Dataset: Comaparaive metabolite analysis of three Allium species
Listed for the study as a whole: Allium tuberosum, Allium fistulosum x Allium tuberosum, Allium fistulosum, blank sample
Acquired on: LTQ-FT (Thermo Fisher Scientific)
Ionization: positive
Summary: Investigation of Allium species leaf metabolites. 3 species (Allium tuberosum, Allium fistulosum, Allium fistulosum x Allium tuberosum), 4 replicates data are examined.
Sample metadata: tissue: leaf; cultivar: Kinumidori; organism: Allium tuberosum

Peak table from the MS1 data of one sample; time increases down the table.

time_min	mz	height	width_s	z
42.19	609.240	2.0e4	70	-
42.19	625.277	1.4e4	43	-
42.25	297.083	3.7e4	39	-
42.25	338.109	2.5e4	15	-
42.25	380.024	1.7e4	84	-
42.28	389.116	3.4e4	33	-
42.28	856.260	3.3e4	88	-
42.28	489.037	3.0e4	23	-
42.28	716.450	1.9e4	7	-
42.28	674.404	1.8e4	8	-
42.28	1056.877	1.6e4	43	-
42.28	855.859	1.5e4	50	-
42.32	810.882	2.9e4	40	-
42.32	1125.687	1.7e4	66	-
42.35	599.400	5.1e4	11	1
42.35	539.616	2.2e4	35	-
42.35	359.748	2.0e4	60	-
42.41	358.368	3.1e4	13	-
42.41	558.586	2.4e4	84	-
42.41	810.872	2.3e4	14	2
42.41	818.916	1.6e4	53	-
42.44	390.112	1.1e5	21	-
42.47	465.128	5.4e4	150	-
42.47	962.297	2.4e4	17	-
42.47	269.809	1.7e4	49	-
42.51	1141.661	2.0e4	14	-
42.51	810.842	1.7e4	94	-
42.51	1408.066	1.4e4	25	-
42.54	556.173	2.2e4	35	-
42.57	391.109	6.2e4	12	-
42.57	481.157	1.7e4	48	-
42.57	776.233	1.5e4	29	-
42.61	1133.745	2.8e4	81	-
42.61	463.137	2.6e4	131	-
42.64	540.940	2.4e4	53	-
42.64	1123.647	1.6e4	67	-
42.67	236.185	7.1e4	8	-
42.67	538.149	3.6e4	95	-
42.67	463.119	1.9e4	30	-
42.67	558.586	1.6e4	11	-
42.67	810.341	1.6e4	48	-
42.70	382.030	3.5e4	100	-
42.70	512.274	2.5e4	56	-
42.73	464.131	7.6e4	34	-
42.73	629.195	2.9e4	77	-
42.76	266.233	2.5e4	156	-
42.76	359.751	2.0e4	34	-
42.76	621.282	2.0e4	13	-
42.79	541.282	4.2e4	52	-
42.82	391.109	6.2e4	11	-
42.82	658.409	3.3e4	9	-
42.84	236.184	9.1e4	10	-
42.84	376.032	4.4e4	52	-
42.84	718.468	2.6e4	9	-
42.84	1056.313	2.0e4	14	-
42.89	379.040	8.9e4	13	-
42.89	1057.065	1.8e4	13	-
42.89	390.107	1.8e4	33	-
42.89	811.905	1.5e4	18	-
42.89	599.399	1.5e4	12	-
42.89	612.291	1.4e4	25	-
42.91	599.411	8.9e4	16	1
42.91	811.405	4.2e4	14	-
42.91	630.193	2.5e4	43	-
42.93	584.437	6.5e4	14	1
42.93	593.159	2.5e4	18	-
42.96	599.401	1.7e4	6	-
42.98	398.364	5.2e4	7	-
42.98	540.605	2.8e4	26	-
42.98	483.050	1.5e4	13	-
43.00	391.109	6.4e4	11	-
43.00	463.125	4.0e4	17	-
43.00	380.026	2.0e4	44	-
43.00	617.421	1.6e4	28	-
43.03	378.029	3.2e4	40	-
43.03	253.086	1.6e4	47	-
43.05	280.249	2.1e4	90	-
43.08	622.287	1.5e4	8	-
43.08	810.842	1.5e4	23	-
43.10	378.024	1.5e4	10	-
43.13	810.937	3.9e4	138	-
43.13	810.383	3.6e4	15	2
43.18	758.555	2.2e4	78	-
43.21	343.227	2.6e4	10	-
43.24	619.437	6.0e4	18	-
43.24	776.235	2.2e4	8	-
43.24	391.285	1.4e4	22	-
43.26	1138.047	1.7e4	25	-
43.32	469.354	5.7e4	32	-
43.32	867.238	2.8e4	30	-
43.32	1155.649	1.9e4	24	-
43.35	583.406	4.8e4	13	-
43.35	620.440	3.0e4	23	-
43.38	376.032	4.7e4	45	-
43.38	1137.304	4.4e4	43	1
43.38	519.140	3.8e4	145	-
43.38	1137.973	3.6e4	24	-
43.38	810.886	2.6e4	10	-
43.38	866.487	2.6e4	29	2
43.38	622.262	2.3e4	29	-
